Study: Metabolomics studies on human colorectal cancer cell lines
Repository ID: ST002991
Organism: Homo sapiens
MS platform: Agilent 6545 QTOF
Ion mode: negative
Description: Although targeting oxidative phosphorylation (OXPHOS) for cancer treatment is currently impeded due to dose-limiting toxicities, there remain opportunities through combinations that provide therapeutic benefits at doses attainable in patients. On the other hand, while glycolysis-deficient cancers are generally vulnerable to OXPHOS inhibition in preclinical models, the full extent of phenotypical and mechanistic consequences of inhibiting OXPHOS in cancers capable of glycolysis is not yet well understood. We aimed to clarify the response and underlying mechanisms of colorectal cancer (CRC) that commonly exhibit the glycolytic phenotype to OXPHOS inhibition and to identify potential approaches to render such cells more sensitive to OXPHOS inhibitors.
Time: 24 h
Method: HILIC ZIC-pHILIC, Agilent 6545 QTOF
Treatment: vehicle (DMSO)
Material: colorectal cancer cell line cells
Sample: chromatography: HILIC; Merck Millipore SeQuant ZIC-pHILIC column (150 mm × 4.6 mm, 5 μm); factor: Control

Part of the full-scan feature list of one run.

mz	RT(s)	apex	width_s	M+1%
60.993	716	5.9e3	49	-
418.079	716	5.4e3	8	-
61.003	716	3.2e3	47	-
488.962	716	2.5e3	30	-
409.945	717	2.5e3	22	-
130.040	717	6.3e3	24	-
247.446	717	2.7e3	7	-
224.023	718	2.7e3	17	-
594.990	718	2.2e3	13	-
257.077	719	3.2e3	20	-
111.001	719	3.2e3	205	-
373.082	719	3.0e3	72	-
212.017	719	2.1e3	20	-
150.017	719	9.7e3	27	-
331.001	719	3.2e3	47	-
95.992	719	2.2e3	91	-
120.053	721	6.0e3	15	-
131.010	721	4.9e3	27	-
344.999	721	4.4e3	117	-
131.024	721	2.5e3	14	-
257.098	721	2.3e3	20	-
208.028	721	4.7e3	27	-
1049.036	721	3.0e3	28	-
303.021	721	2.1e3	11	-
326.031	723	3.2e3	55	-
295.003	723	2.1e3	12	-
379.977	724	2.7e3	19	-
96.979	725	3.8e3	90	-
560.900	725	7.5e3	32	-
247.456	726	2.9e3	3	-
173.056	728	7.8e3	24	-
352.098	728	6.7e3	9	22
252.034	728	2.6e3	30	-
169.098	732	2.9e3	34	-
120.053	732	5.4e3	7	-
258.940	733	3.2e3	63	-
208.046	733	2.1e3	5	-
188.093	734	2.7e3	34	-
311.188	734	2.3e3	23	-
304.072	734	2.3e3	9	-
